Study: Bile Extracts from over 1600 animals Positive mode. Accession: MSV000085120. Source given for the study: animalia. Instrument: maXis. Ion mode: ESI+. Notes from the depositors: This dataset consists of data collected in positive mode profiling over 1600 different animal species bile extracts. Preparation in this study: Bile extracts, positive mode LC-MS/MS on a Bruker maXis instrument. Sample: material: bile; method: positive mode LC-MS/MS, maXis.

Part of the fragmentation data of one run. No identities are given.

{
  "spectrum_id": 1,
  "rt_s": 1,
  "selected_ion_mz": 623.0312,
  "ions": [[289.9399, 6], [331.9534, 10], [333.9530, 5], [351.9576, 9], [353.9560, 5], [393.9710, 24], [395.9689, 6], [413.9758, 14], [415.9726, 14], [455.9887, 20], [457.9844, 6], [475.9936, 21], [477.9902, 41], [478.9874, 6], [540.0063, 100], [541.0130, 11], [558.0168, 37], [623.0333, 90]]
}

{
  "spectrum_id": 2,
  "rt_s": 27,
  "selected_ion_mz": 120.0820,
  "ions": [[102.0275, 3], [102.0502, 11], [103.0155, 3], [103.0556, 100], [104.0387, 2], [104.0611, 7], [117.0610, 4], [118.0648, 9], [120.0814, 14]]
}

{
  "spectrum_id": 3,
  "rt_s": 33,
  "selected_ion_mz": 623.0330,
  "ions": [[269.9378, 6], [289.9418, 7], [290.9256, 6], [331.9529, 17], [351.9637, 7], [353.9529, 8], [373.9641, 8], [393.9679, 25], [413.9781, 17], [415.9711, 12], [455.9906, 20], [457.9870, 8], [475.9925, 26], [477.9884, 46], [540.0061, 100], [541.0067, 11], [558.0180, 29], [623.0319, 83]]
}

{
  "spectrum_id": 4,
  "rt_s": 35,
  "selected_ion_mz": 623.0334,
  "ions": [[269.9342, 9], [287.9487, 8], [289.9409, 10], [290.9246, 6], [291.9391, 6], [331.9561, 16], [351.9614, 12], [393.9684, 23], [413.9787, 18], [415.9702, 17], [455.9844, 23], [457.9748, 7], [475.9935, 26], [477.9856, 43], [540.0065, 100], [541.0119, 16], [558.0139, 32], [623.0308, 88]]
}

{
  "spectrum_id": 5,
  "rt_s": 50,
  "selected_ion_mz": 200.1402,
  "ions": [[97.0687, 5], [98.9920, 4], [99.0461, 11], [100.0377, 4], [100.0828, 9], [110.0955, 4], [113.0012, 8], [114.0680, 100], [115.0708, 15], [118.0344, 4], [120.0557, 4], [126.0672, 7], [133.0507, 4], [139.0151, 9], [139.0788, 4], [158.0135, 4], [170.1239, 5], [198.1329, 4]]
}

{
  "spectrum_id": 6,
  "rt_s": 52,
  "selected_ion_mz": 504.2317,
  "ions": [[114.0680, 7], [145.0634, 7], [148.0613, 46], [156.1009, 11], [171.1126, 10], [180.1027, 8], [181.0604, 8], [185.1637, 7], [187.1081, 9], [189.0919, 10], [201.1241, 100], [202.1319, 16], [219.0994, 15], [227.1423, 8], [229.1180, 35], [245.0763, 7], [286.1408, 35], [287.1406, 8]]
}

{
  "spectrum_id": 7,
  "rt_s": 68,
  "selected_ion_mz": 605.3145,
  "ions": [[129.1050, 35], [130.0883, 21], [147.1143, 47], [183.1144, 26], [199.0729, 21], [217.0826, 27], [225.1230, 83], [226.1308, 19], [240.1359, 20], [243.1357, 52], [258.1432, 47], [276.1566, 44], [277.1623, 18], [312.1564, 79], [330.1635, 26], [363.1862, 64], [476.2737, 15], [605.3149, 100]]
}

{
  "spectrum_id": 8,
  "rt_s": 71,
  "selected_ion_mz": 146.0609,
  "ions": [[103.0575, 4], [104.0563, 4], [116.0571, 6], [117.0610, 17], [118.0597, 9], [128.0511, 12], [143.0764, 8], [146.0627, 100]]
}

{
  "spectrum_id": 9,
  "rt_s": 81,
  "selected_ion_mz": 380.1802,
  "ions": [[103.0608, 10], [110.0731, 14], [120.0819, 100], [130.0659, 10], [137.0487, 7], [156.0795, 6], [166.0842, 9], [167.0832, 7], [173.0799, 9], [181.1037, 8], [192.1401, 6], [213.1268, 18], [215.0926, 8], [219.1454, 12], [221.1001, 7], [235.0600, 7], [235.1148, 11], [258.1493, 6]]
}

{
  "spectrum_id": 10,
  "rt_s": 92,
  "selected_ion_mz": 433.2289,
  "ions": [[114.0635, 12], [134.0430, 8], [134.0619, 8], [136.0613, 9], [144.0815, 8], [159.1138, 100], [160.1153, 10], [164.0776, 9], [173.1281, 37], [183.1137, 15], [187.1070, 16], [197.1011, 8], [201.1259, 27], [225.0936, 8], [233.1069, 23], [243.1337, 10], [282.1777, 8], [286.1356, 8]]
}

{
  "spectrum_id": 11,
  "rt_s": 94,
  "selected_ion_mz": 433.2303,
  "ions": [[110.0711, 7], [116.0728, 12], [148.0607, 14], [159.0679, 8], [159.1137, 100], [160.1170, 17], [171.1168, 12], [173.1277, 21], [183.0768, 7], [183.1176, 20], [187.0735, 9], [187.1098, 28], [187.1455, 8], [197.1229, 9], [201.1241, 32], [215.1415, 7], [233.1061, 25], [320.1438, 9]]
}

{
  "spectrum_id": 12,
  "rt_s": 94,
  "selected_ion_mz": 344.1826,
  "ions": [[114.0570, 12], [116.0723, 34], [155.1179, 11], [156.1246, 10], [162.0787, 11], [173.0918, 11], [183.1122, 18], [185.0929, 11], [186.1270, 11], [197.1312, 16], [199.1797, 35], [200.1380, 34], [201.1180, 48], [233.0282, 15], [312.1522, 22], [327.0756, 100], [328.0769, 29], [342.1548, 13]]
}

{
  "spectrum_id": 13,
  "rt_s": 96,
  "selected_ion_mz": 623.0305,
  "ions": [[287.9464, 7], [289.9423, 8], [331.9531, 15], [351.9591, 8], [353.9555, 7], [373.9664, 5], [393.9701, 22], [413.9768, 12], [415.9743, 12], [455.9886, 18], [457.9844, 7], [475.9921, 22], [477.9899, 36], [478.9861, 5], [540.0057, 100], [541.0085, 11], [558.0164, 32], [623.0309, 80]]
}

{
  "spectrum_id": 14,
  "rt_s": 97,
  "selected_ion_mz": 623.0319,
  "ions": [[289.9402, 7], [290.9248, 5], [331.9528, 12], [351.9611, 9], [353.9545, 5], [393.9691, 24], [395.9615, 5], [413.9770, 16], [415.9709, 15], [455.9889, 21], [457.9814, 8], [475.9937, 23], [477.9866, 39], [478.9866, 6], [540.0065, 100], [541.0102, 13], [558.0179, 32], [623.0335, 91]]
}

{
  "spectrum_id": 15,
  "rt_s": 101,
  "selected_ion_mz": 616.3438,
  "ions": [[101.0716, 11], [158.0949, 9], [198.0888, 10], [200.1036, 14], [201.0901, 11], [216.0834, 10], [216.0999, 16], [230.1232, 12], [243.1364, 9], [268.1407, 10], [271.1741, 9], [299.1335, 12], [311.1322, 11], [329.1248, 8], [329.1482, 8], [532.2004, 9], [540.0089, 10], [616.3401, 100]]
}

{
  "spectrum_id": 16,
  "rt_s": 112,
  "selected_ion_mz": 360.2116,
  "ions": [[102.0570, 20], [114.0575, 9], [116.0722, 15], [118.0933, 9], [128.1097, 8], [129.0647, 20], [166.0880, 8], [170.1165, 19], [183.0917, 8], [183.1138, 9], [185.0569, 11], [196.0853, 9], [197.1301, 72], [198.1324, 9], [201.1239, 14], [215.1385, 100], [227.0988, 9], [260.1932, 16]]
}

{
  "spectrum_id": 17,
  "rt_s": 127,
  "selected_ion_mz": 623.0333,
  "ions": [[269.9354, 6], [287.9459, 6], [289.9431, 7], [331.9528, 14], [351.9601, 10], [353.9542, 6], [373.9632, 6], [393.9701, 27], [413.9774, 16], [415.9715, 15], [455.9900, 22], [457.9808, 7], [475.9939, 26], [477.9879, 37], [540.0074, 99], [541.0083, 13], [558.0170, 37], [623.0307, 100]]
}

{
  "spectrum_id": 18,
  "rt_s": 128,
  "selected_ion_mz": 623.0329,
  "ions": [[289.9443, 8], [290.9276, 5], [329.9578, 5], [331.9535, 9], [351.9591, 9], [353.9532, 5], [393.9713, 25], [413.9766, 15], [415.9754, 12], [455.9854, 22], [457.9855, 7], [475.9911, 24], [477.9888, 43], [540.0071, 100], [541.0038, 10], [558.0176, 36], [559.0255, 5], [623.0331, 95]]
}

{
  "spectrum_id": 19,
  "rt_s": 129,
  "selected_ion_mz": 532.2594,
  "ions": [[129.1003, 12], [130.0477, 12], [148.0610, 23], [157.0986, 23], [169.1025, 12], [171.1127, 46], [187.1082, 11], [197.1314, 11], [201.1206, 27], [215.1034, 17], [217.0814, 21], [225.1611, 10], [228.0500, 12], [245.0814, 20], [263.0302, 18], [263.0878, 100], [272.1263, 15], [385.2128, 11]]
}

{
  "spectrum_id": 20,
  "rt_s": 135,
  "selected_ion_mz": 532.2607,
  "ions": [[129.1011, 25], [143.1164, 12], [148.0611, 27], [157.1018, 29], [171.1120, 55], [172.1185, 11], [185.0567, 21], [187.1082, 18], [203.0644, 15], [215.1056, 21], [217.0837, 17], [228.0521, 14], [245.0783, 35], [263.0875, 100], [264.0929, 14], [270.1815, 16], [272.1185, 17], [385.2128, 22]]
}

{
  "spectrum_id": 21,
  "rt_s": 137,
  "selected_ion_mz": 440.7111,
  "ions": [[110.0688, 16], [116.0742, 12], [138.0913, 11], [155.1217, 10], [156.0784, 42], [183.1133, 33], [185.0876, 13], [195.0883, 19], [197.1262, 10], [200.1371, 11], [211.1076, 14], [213.0964, 100], [215.1409, 12], [227.1039, 13], [228.1355, 14], [245.0817, 13], [312.1655, 22], [342.1310, 33]]
}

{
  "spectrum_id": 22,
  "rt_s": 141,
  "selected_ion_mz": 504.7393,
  "ions": [[110.0735, 49], [141.1037, 24], [147.0773, 32], [167.0965, 37], [178.0631, 19], [183.1131, 100], [185.0914, 21], [195.0865, 91], [200.1391, 45], [211.1072, 62], [213.0900, 60], [228.1305, 62], [284.1356, 77], [285.1353, 20], [293.0745, 19], [341.1567, 92], [342.1306, 57], [440.2212, 35]]
}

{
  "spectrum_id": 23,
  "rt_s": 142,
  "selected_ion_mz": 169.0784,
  "ions": [[97.0888, 1], [108.0597, 1], [115.0560, 18], [115.1081, 1], [116.0538, 2], [142.0359, 1], [142.0649, 5], [143.0696, 1], [152.0399, 1], [167.0101, 1], [167.0443, 1], [169.0771, 100]]
}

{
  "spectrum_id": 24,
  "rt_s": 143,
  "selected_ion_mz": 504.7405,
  "ions": [[110.0737, 45], [130.0510, 26], [141.1034, 25], [147.0776, 40], [167.0905, 37], [183.1109, 95], [185.0915, 38], [195.0864, 100], [200.1387, 50], [201.1277, 45], [213.0890, 47], [215.1400, 44], [228.1342, 50], [243.1348, 30], [284.1381, 94], [294.1495, 29], [341.1534, 75], [342.1527, 41]]
}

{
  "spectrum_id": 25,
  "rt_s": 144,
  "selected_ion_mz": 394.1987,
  "ions": [[110.0758, 12], [120.0817, 100], [121.0810, 14], [136.0746, 9], [167.0831, 12], [175.0927, 11], [185.1349, 6], [187.1486, 13], [203.0843, 6], [213.1023, 17], [213.1248, 25], [219.0869, 6], [222.1250, 5], [233.1348, 7], [233.1634, 16], [245.0885, 8], [264.1435, 6], [265.1159, 8]]
}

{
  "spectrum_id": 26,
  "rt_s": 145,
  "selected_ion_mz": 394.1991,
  "ions": [[110.0695, 13], [114.0692, 16], [120.0814, 100], [130.0894, 8], [136.0782, 15], [176.0843, 11], [187.1461, 20], [197.1284, 10], [209.1391, 10], [213.1218, 24], [215.0766, 8], [215.1081, 8], [218.1427, 8], [221.1644, 7], [233.1639, 22], [245.1099, 7], [262.1423, 8], [281.1036, 9]]
}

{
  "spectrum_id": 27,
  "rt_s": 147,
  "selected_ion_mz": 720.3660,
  "ions": [[148.0626, 30], [171.1525, 42], [198.0916, 22], [199.1439, 72], [205.0638, 94], [228.1356, 32], [247.1034, 27], [262.0848, 100], [283.1805, 29], [318.0854, 27], [346.1786, 88], [347.1754, 48], [361.1491, 22], [375.1708, 61], [460.2231, 40], [474.2274, 25], [522.2173, 51], [573.3027, 27]]
}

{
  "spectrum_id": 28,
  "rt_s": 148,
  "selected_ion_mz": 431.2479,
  "ions": [[144.1052, 9], [155.0795, 10], [156.0776, 13], [157.1358, 100], [175.0898, 11], [185.0891, 10], [185.1280, 34], [185.1648, 17], [187.1150, 11], [197.1277, 10], [199.1825, 16], [201.0860, 12], [202.0928, 9], [213.1600, 13], [214.1180, 9], [215.1383, 16], [243.1349, 9], [247.1296, 48]]
}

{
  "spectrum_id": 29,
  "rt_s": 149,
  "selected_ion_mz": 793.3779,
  "ions": [[187.1478, 28], [205.0649, 48], [215.1388, 25], [222.0911, 22], [248.1106, 26], [276.1010, 100], [347.1798, 18], [362.1746, 29], [375.1661, 33], [419.1900, 20], [462.2460, 19], [472.2250, 36], [490.2320, 48], [561.3069, 19], [571.2917, 17], [589.2954, 38], [590.2972, 24], [793.3788, 34]]
}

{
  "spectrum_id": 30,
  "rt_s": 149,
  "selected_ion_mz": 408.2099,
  "ions": [[102.0512, 7], [110.0713, 11], [114.0691, 17], [120.0832, 100], [121.0885, 12], [130.0526, 11], [148.0633, 24], [165.0575, 8], [183.1168, 9], [184.1142, 7], [187.1494, 9], [199.0696, 7], [199.1089, 7], [201.1241, 16], [233.0938, 7], [233.1647, 31], [235.1556, 8], [295.1235, 23]]
}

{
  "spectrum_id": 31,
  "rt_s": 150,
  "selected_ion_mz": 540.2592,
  "ions": [[110.0725, 61], [167.0922, 36], [183.1119, 88], [195.0868, 46], [200.1064, 53], [200.1419, 72], [201.0898, 42], [202.0877, 34], [211.1105, 56], [213.0890, 63], [218.1172, 43], [228.1348, 100], [279.0938, 32], [323.1398, 37], [342.1293, 54], [355.1702, 61], [395.1700, 36], [412.1916, 73]]
}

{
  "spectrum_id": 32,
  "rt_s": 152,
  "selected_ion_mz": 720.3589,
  "ions": [[171.1497, 40], [199.1463, 92], [201.1210, 25], [205.0667, 100], [229.1074, 20], [262.0874, 94], [275.1052, 21], [282.1728, 21], [332.1234, 21], [346.1764, 66], [347.1815, 49], [361.1485, 32], [375.1733, 49], [396.2201, 20], [460.2168, 46], [522.2197, 71], [573.2958, 29], [720.3542, 50]]
}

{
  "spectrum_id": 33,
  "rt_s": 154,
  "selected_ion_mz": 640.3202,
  "ions": [[143.0814, 18], [159.0755, 23], [171.0801, 30], [187.0676, 40], [213.1246, 31], [228.0992, 100], [245.1227, 20], [299.1658, 58], [327.1646, 63], [356.2005, 22], [384.1883, 33], [414.1604, 20], [457.2490, 30], [513.2264, 27], [514.2716, 59], [547.2867, 27], [570.2543, 18], [640.3256, 21]]
}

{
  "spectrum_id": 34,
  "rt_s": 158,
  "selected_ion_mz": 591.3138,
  "ions": [[120.0850, 29], [159.0749, 23], [166.0895, 25], [171.1522, 32], [177.0689, 21], [187.1458, 27], [197.1290, 22], [199.1442, 78], [201.1272, 30], [205.0640, 100], [243.1327, 33], [247.1138, 29], [256.1277, 35], [262.0881, 43], [279.0873, 20], [329.1754, 24], [346.1791, 25], [393.1780, 46]]
}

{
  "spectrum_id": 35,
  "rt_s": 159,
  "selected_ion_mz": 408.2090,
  "ions": [[120.0814, 100], [121.0882, 11], [129.1013, 9], [136.0770, 18], [137.0568, 9], [148.0578, 12], [155.0811, 13], [167.0842, 12], [171.0787, 10], [175.0878, 20], [221.0857, 18], [224.1014, 11], [233.1672, 15], [234.1562, 23], [244.0912, 9], [251.1000, 20], [284.1643, 14], [295.1281, 10]]
}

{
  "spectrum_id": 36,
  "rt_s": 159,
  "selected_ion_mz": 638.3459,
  "ions": [[143.0838, 24], [155.0822, 52], [169.1326, 76], [171.0770, 72], [197.1278, 28], [200.1001, 26], [268.1264, 27], [285.1577, 26], [339.2031, 100], [340.2065, 24], [367.1921, 59], [370.1662, 25], [396.2234, 29], [424.2206, 41], [453.7628, 26], [457.2450, 50], [538.7997, 51], [539.2906, 39]]
}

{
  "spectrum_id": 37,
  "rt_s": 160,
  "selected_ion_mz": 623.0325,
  "ions": [[269.9388, 5], [289.9373, 7], [290.9294, 5], [331.9522, 12], [351.9614, 8], [353.9559, 7], [393.9676, 22], [413.9752, 14], [415.9721, 14], [455.9866, 19], [457.9853, 5], [475.9898, 26], [477.9890, 40], [478.9919, 5], [540.0054, 99], [541.0107, 11], [558.0162, 38], [623.0310, 100]]
}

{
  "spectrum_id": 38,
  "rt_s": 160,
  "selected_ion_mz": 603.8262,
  "ions": [[127.0886, 30], [129.1028, 69], [155.0805, 27], [157.0992, 75], [204.1346, 19], [214.1177, 24], [228.1314, 47], [257.1642, 24], [268.1273, 20], [283.1480, 21], [285.1535, 27], [299.1426, 21], [317.1826, 100], [318.1873, 21], [325.1556, 23], [396.1879, 20], [445.2515, 24], [509.2772, 23]]
}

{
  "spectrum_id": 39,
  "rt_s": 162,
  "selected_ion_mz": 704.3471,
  "ions": [[147.0773, 9], [159.0792, 13], [183.1144, 8], [187.1431, 10], [201.1253, 22], [215.1387, 18], [229.1181, 29], [231.0643, 13], [248.1222, 25], [316.1473, 10], [330.1642, 10], [344.1429, 100], [345.1465, 13], [427.1810, 17], [429.2360, 19], [445.1892, 17], [558.2861, 8], [704.3434, 11]]
}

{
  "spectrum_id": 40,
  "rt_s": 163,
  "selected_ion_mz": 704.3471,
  "ions": [[159.0752, 10], [187.1444, 14], [201.1248, 34], [215.1369, 14], [229.1166, 23], [231.0965, 11], [248.1231, 16], [312.1605, 11], [344.1452, 100], [345.1506, 16], [357.2146, 15], [360.0894, 10], [400.1817, 12], [429.2232, 15], [445.1885, 18], [457.2236, 12], [558.2776, 10], [704.3555, 10]]
}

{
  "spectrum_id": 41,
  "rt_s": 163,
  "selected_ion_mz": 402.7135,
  "ions": [[120.0815, 28], [129.1040, 18], [141.1041, 33], [147.1136, 43], [169.0986, 62], [183.1144, 28], [185.0935, 25], [186.0899, 30], [201.1244, 77], [213.0845, 29], [217.0996, 16], [229.1194, 34], [234.1242, 39], [283.1378, 100], [284.1306, 29], [294.1821, 65], [391.1992, 26], [398.1553, 16]]
}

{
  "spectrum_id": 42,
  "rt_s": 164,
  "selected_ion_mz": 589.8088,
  "ions": [[185.1666, 60], [187.1447, 85], [188.1482, 25], [200.1419, 19], [213.1604, 100], [214.1584, 17], [215.1398, 41], [225.1234, 22], [234.1428, 16], [242.1504, 79], [243.1504, 20], [244.0925, 45], [245.0784, 48], [262.1021, 58], [326.2474, 17], [358.1537, 17], [375.1859, 47], [587.3306, 17]]
}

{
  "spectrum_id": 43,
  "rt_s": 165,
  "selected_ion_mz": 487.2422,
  "ions": [[114.0690, 16], [120.0817, 16], [130.0625, 18], [159.0937, 30], [175.1152, 18], [183.1123, 17], [185.1313, 22], [187.1461, 14], [197.1302, 22], [201.1241, 86], [213.1248, 47], [229.1188, 100], [243.1309, 23], [244.0942, 27], [246.1098, 14], [261.1457, 16], [342.1996, 26], [472.2483, 23]]
}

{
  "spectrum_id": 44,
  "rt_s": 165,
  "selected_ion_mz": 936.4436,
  "ions": [[110.0760, 27], [171.1119, 9], [213.1257, 14], [226.1241, 9], [348.1691, 42], [371.1420, 10], [398.1692, 10], [429.2126, 10], [456.2498, 21], [484.2385, 15], [560.2341, 18], [578.1703, 10], [589.2834, 32], [590.2949, 11], [661.2936, 13], [831.3579, 8], [831.4050, 21], [936.4467, 100]]
}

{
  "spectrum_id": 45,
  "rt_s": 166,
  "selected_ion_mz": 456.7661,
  "ions": [[116.0739, 29], [120.0833, 28], [143.1185, 100], [157.0981, 20], [169.0932, 16], [171.1160, 63], [175.1190, 25], [185.1611, 32], [197.1322, 18], [199.1808, 26], [211.1841, 20], [215.1428, 22], [243.1349, 16], [270.1817, 25], [299.1317, 29], [360.1993, 21], [455.2031, 19], [455.2484, 22]]
}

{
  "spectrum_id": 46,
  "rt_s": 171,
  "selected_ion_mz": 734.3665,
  "ions": [[146.0599, 30], [185.1383, 22], [185.1654, 100], [187.1079, 12], [199.1471, 15], [201.1242, 17], [213.1592, 74], [219.0765, 21], [237.0859, 79], [284.2010, 16], [286.1376, 28], [300.1512, 25], [336.1578, 20], [385.2052, 13], [399.2219, 79], [400.2233, 15], [470.2946, 22], [498.2924, 20]]
}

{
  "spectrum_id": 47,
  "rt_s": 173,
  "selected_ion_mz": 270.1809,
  "ions": [[97.0553, 12], [120.0826, 10], [132.0786, 83], [139.1132, 81], [140.1204, 14], [148.0790, 12], [149.0932, 10], [163.0760, 17], [165.0833, 13], [180.1024, 34], [180.1499, 11], [210.0918, 14], [211.1451, 12], [220.1466, 12], [226.1595, 11], [238.1521, 20], [255.1227, 11], [270.1808, 100]]
}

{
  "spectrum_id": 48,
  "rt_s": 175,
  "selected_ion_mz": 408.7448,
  "ions": [[116.0753, 9], [120.0814, 15], [128.1046, 9], [147.1154, 14], [148.0618, 12], [159.0945, 11], [171.1143, 24], [173.1308, 100], [184.0836, 10], [185.0890, 9], [199.1828, 13], [201.1245, 26], [211.1455, 11], [215.1124, 9], [229.1113, 9], [235.1089, 9], [242.1496, 20], [262.1354, 24]]
}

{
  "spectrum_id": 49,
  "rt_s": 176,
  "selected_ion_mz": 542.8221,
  "ions": [[143.1193, 10], [171.1178, 25], [171.1511, 100], [185.1638, 24], [199.1452, 72], [200.1445, 12], [204.1335, 29], [215.1416, 12], [228.1368, 12], [242.1495, 18], [244.0934, 11], [303.2019, 18], [315.1649, 11], [328.1829, 16], [341.2201, 11], [343.1519, 14], [374.2387, 14], [471.2224, 13]]
}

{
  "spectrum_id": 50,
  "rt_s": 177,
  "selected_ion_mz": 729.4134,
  "ions": [[171.1137, 57], [171.1490, 40], [185.1634, 26], [199.1443, 100], [200.1430, 25], [201.1240, 28], [213.1240, 32], [228.1362, 59], [242.1471, 46], [290.1384, 29], [313.2241, 34], [327.2015, 46], [341.2176, 56], [347.1152, 26], [358.1666, 28], [369.2454, 39], [412.2868, 25], [440.2873, 59]]
}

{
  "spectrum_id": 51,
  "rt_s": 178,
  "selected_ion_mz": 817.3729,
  "ions": [[130.0671, 6], [159.0925, 26], [169.0985, 21], [185.0868, 7], [201.1250, 11], [219.0932, 8], [229.1195, 16], [256.1296, 7], [274.1175, 6], [316.1489, 100], [317.1526, 13], [385.1643, 6], [403.1797, 22], [415.1957, 10], [484.2191, 6], [502.2236, 13], [589.2581, 5], [817.3768, 7]]
}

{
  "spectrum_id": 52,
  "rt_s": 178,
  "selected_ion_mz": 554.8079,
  "ions": [[129.1022, 15], [136.0799, 16], [169.1360, 40], [197.1276, 18], [213.1201, 27], [226.1208, 29], [229.1096, 14], [233.1295, 100], [234.1376, 17], [248.1603, 28], [261.1233, 51], [310.2066, 21], [327.1585, 14], [374.2048, 22], [473.2713, 80], [474.2781, 14], [552.2646, 16], [552.3007, 14]]
}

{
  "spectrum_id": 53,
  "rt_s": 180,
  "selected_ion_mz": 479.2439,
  "ions": [[110.0725, 24], [120.0815, 58], [127.0863, 13], [147.0768, 33], [155.0851, 24], [166.0577, 15], [173.1317, 32], [183.1145, 17], [201.1235, 40], [217.0825, 20], [225.1245, 14], [244.1266, 100], [245.0807, 30], [251.1478, 37], [281.1102, 14], [284.1294, 13], [301.1484, 35], [465.2460, 18]]
}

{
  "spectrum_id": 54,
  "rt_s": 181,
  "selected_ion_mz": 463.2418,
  "ions": [[110.0749, 13], [114.0701, 11], [116.0713, 22], [120.0824, 100], [129.1057, 11], [173.1306, 12], [197.1305, 14], [201.1235, 28], [215.1394, 13], [233.1631, 37], [235.1049, 13], [243.1316, 27], [244.1227, 16], [249.1286, 29], [259.1056, 13], [261.1463, 17], [277.1176, 23], [372.1854, 12]]
}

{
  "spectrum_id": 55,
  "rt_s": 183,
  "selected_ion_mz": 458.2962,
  "ions": [[114.0668, 18], [132.1026, 24], [136.0795, 15], [141.1015, 18], [157.0974, 15], [171.1140, 15], [185.1671, 100], [189.1234, 32], [197.1295, 17], [199.1796, 25], [200.1423, 39], [201.1267, 41], [211.1086, 20], [213.1272, 21], [213.1613, 25], [228.1345, 28], [246.1436, 29], [261.1465, 15]]
}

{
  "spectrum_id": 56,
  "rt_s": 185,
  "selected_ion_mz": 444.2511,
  "ions": [[129.1037, 20], [130.0880, 15], [157.1358, 21], [159.0927, 100], [185.1646, 96], [187.0710, 15], [187.0984, 20], [187.1443, 25], [204.1356, 58], [213.1610, 22], [215.1381, 31], [229.1517, 15], [244.1070, 16], [286.1386, 23], [300.1583, 25], [390.2087, 52], [391.2160, 14], [442.2080, 14]]
}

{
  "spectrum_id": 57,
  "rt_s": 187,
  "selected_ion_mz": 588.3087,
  "ions": [[110.0664, 9], [120.0816, 12], [147.1145, 10], [184.0746, 12], [187.1455, 100], [188.1531, 11], [201.1239, 33], [213.1212, 24], [215.1094, 9], [215.1398, 40], [217.0846, 9], [227.0695, 11], [230.1092, 10], [231.0934, 9], [244.0939, 11], [260.1981, 10], [586.3145, 10], [588.3151, 11]]
}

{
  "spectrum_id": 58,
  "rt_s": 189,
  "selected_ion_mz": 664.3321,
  "ions": [[120.0823, 100], [157.1014, 13], [171.1163, 18], [177.1037, 15], [215.1436, 19], [223.1079, 53], [245.1613, 13], [259.1438, 13], [270.1794, 14], [274.1199, 18], [292.1303, 13], [302.1139, 15], [320.1198, 32], [329.1451, 14], [377.1476, 13], [395.1569, 46], [442.2366, 15], [508.2378, 14]]
}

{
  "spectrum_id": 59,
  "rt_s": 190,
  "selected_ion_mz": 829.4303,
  "ions": [[169.0965, 38], [173.0933, 33], [201.1226, 27], [245.0770, 51], [282.1824, 25], [316.1460, 28], [330.1686, 47], [344.1507, 31], [358.1634, 39], [413.1644, 28], [415.2160, 29], [427.1829, 38], [431.1743, 45], [526.2521, 62], [544.2615, 100], [629.3230, 25], [657.3465, 25], [829.4301, 54]]
}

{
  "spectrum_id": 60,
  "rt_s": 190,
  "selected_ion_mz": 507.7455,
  "ions": [[120.0805, 20], [129.0686, 12], [136.0738, 18], [148.0633, 12], [166.0867, 12], [169.0928, 17], [184.0758, 12], [185.0963, 12], [185.1295, 15], [186.0932, 13], [187.1469, 14], [199.1804, 31], [201.1229, 94], [213.1230, 100], [217.0868, 18], [229.1221, 14], [294.1422, 14], [505.2683, 13]]
}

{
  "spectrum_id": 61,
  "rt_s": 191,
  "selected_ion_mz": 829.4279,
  "ions": [[173.0932, 35], [201.1228, 51], [243.1382, 27], [245.0779, 80], [302.1340, 37], [330.1693, 39], [344.1463, 42], [358.1636, 68], [413.1616, 30], [415.2162, 60], [431.1738, 73], [516.2590, 31], [526.2483, 60], [544.2651, 100], [629.3481, 27], [639.3253, 26], [657.3478, 44], [829.4321, 60]]
}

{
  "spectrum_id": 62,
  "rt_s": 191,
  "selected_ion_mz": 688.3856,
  "ions": [[171.1112, 26], [173.1281, 61], [185.1644, 24], [197.1279, 17], [201.1240, 79], [213.1611, 48], [242.1499, 100], [244.0942, 15], [247.1273, 29], [325.1832, 20], [327.2437, 17], [329.1867, 18], [343.1599, 21], [357.1766, 19], [414.2703, 17], [424.2567, 24], [442.2639, 26], [488.2724, 16]]
}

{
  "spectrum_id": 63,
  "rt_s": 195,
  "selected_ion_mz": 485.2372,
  "ions": [[110.0721, 52], [120.0817, 64], [155.0836, 15], [156.0787, 100], [199.1080, 26], [227.1006, 44], [237.1345, 16], [255.1472, 45], [257.1308, 20], [270.1079, 19], [285.1320, 27], [290.1606, 15], [308.1723, 80], [326.1749, 15], [455.2434, 22], [481.2409, 25], [483.2383, 13], [485.2339, 17]]
}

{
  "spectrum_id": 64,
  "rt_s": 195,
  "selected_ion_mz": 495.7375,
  "ions": [[102.0589, 18], [110.0740, 58], [120.0824, 89], [143.1180, 13], [199.1827, 17], [227.1801, 14], [235.1144, 12], [257.1383, 33], [258.1372, 12], [270.1081, 23], [285.1328, 30], [290.1575, 24], [308.1697, 100], [309.1696, 21], [417.1721, 13], [455.2366, 22], [493.2158, 19], [494.2130, 11]]
}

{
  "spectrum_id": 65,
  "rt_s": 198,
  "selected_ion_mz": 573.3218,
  "ions": [[132.1044, 9], [157.0993, 7], [183.1142, 3], [185.1655, 5], [189.1237, 15], [201.1237, 100], [202.1268, 14], [213.1250, 6], [213.1604, 5], [214.1204, 7], [229.1178, 79], [230.1203, 10], [241.1167, 3], [246.1456, 15], [247.1469, 3], [298.1747, 3], [328.1853, 8], [345.2101, 11]]
}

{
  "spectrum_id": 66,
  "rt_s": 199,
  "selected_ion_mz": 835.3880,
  "ions": [[201.1266, 15], [229.1184, 13], [263.0698, 50], [314.0911, 13], [345.2146, 16], [378.0945, 100], [379.1022, 16], [427.1769, 15], [443.2094, 13], [463.1773, 45], [491.1064, 14], [491.1759, 92], [492.1796, 23], [526.2482, 19], [562.2557, 16], [590.2515, 32], [591.2603, 18], [835.3917, 31]]
}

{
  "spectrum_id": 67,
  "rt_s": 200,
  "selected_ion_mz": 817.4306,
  "ions": [[196.1446, 16], [201.1233, 21], [229.1189, 21], [230.1141, 32], [330.1664, 13], [344.1442, 100], [345.1473, 16], [361.2063, 26], [427.1830, 27], [429.2355, 17], [445.1905, 19], [457.2305, 13], [458.2225, 15], [540.2634, 14], [558.2777, 16], [573.2524, 19], [686.3308, 20], [817.4328, 29]]
}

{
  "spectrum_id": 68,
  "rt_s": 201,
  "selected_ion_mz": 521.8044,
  "ions": [[116.0753, 22], [120.0815, 100], [143.1203, 41], [171.1139, 55], [173.1292, 16], [185.0936, 33], [196.1439, 62], [201.1259, 19], [213.1256, 59], [215.1388, 17], [219.1311, 16], [235.1056, 17], [245.1277, 25], [280.1656, 29], [329.1940, 17], [428.2586, 28], [440.2176, 21], [442.2328, 18]]
}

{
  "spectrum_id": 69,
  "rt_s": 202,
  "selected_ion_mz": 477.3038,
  "ions": [[120.0798, 11], [129.1036, 11], [147.1145, 11], [155.0808, 22], [196.1482, 12], [199.1809, 100], [200.1856, 19], [218.1499, 17], [227.1735, 63], [228.1808, 14], [243.1330, 11], [256.1345, 13], [284.1223, 62], [285.1205, 12], [300.1617, 10], [331.2391, 11], [369.2080, 15], [397.2052, 26]]
}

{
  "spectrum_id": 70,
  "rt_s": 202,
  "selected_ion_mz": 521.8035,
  "ions": [[120.0827, 100], [143.1174, 52], [156.0789, 23], [157.1005, 27], [167.0822, 18], [171.1142, 46], [173.1282, 16], [185.0937, 29], [185.1650, 16], [196.1427, 57], [201.1226, 17], [213.1277, 14], [217.1316, 24], [245.1303, 20], [298.1785, 17], [329.1838, 22], [428.2575, 44], [513.3195, 15]]
}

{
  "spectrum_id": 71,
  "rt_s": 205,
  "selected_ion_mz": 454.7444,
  "ions": [[129.1047, 22], [130.0513, 37], [147.0786, 48], [169.0659, 14], [183.1473, 13], [184.1073, 23], [200.1406, 21], [212.1035, 100], [213.1101, 12], [260.1642, 22], [280.1659, 17], [297.1563, 86], [298.1562, 16], [325.1524, 45], [325.1913, 21], [326.1540, 12], [453.2052, 12], [453.2380, 20]]
}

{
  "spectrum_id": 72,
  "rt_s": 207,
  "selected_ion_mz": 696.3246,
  "ions": [[110.0735, 15], [120.0828, 18], [156.0757, 38], [166.0534, 13], [197.1331, 13], [199.1823, 11], [233.1308, 73], [261.1260, 92], [326.1836, 12], [344.1899, 24], [345.1844, 11], [365.1867, 11], [408.1924, 100], [409.1949, 23], [410.1964, 14], [481.2351, 25], [694.3509, 23], [696.3269, 14]]
}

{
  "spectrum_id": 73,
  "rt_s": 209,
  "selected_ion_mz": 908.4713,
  "ions": [[136.0786, 37], [215.1393, 17], [216.0988, 31], [246.1417, 25], [286.1378, 87], [336.1206, 35], [347.1893, 43], [421.2068, 100], [422.2130, 27], [449.1984, 83], [532.2330, 18], [534.2908, 46], [550.2438, 17], [562.2812, 49], [563.2968, 19], [663.3366, 25], [778.3539, 18], [908.4630, 60]]
}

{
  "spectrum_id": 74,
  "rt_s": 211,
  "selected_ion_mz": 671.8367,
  "ions": [[120.0860, 15], [155.0833, 21], [184.0682, 16], [203.1246, 21], [213.1236, 83], [231.1018, 16], [267.1088, 36], [284.1636, 21], [295.1124, 60], [302.1522, 31], [327.0800, 15], [376.1688, 15], [391.1960, 100], [392.1756, 16], [392.2061, 17], [394.1308, 17], [394.1729, 57], [670.3282, 17]]
}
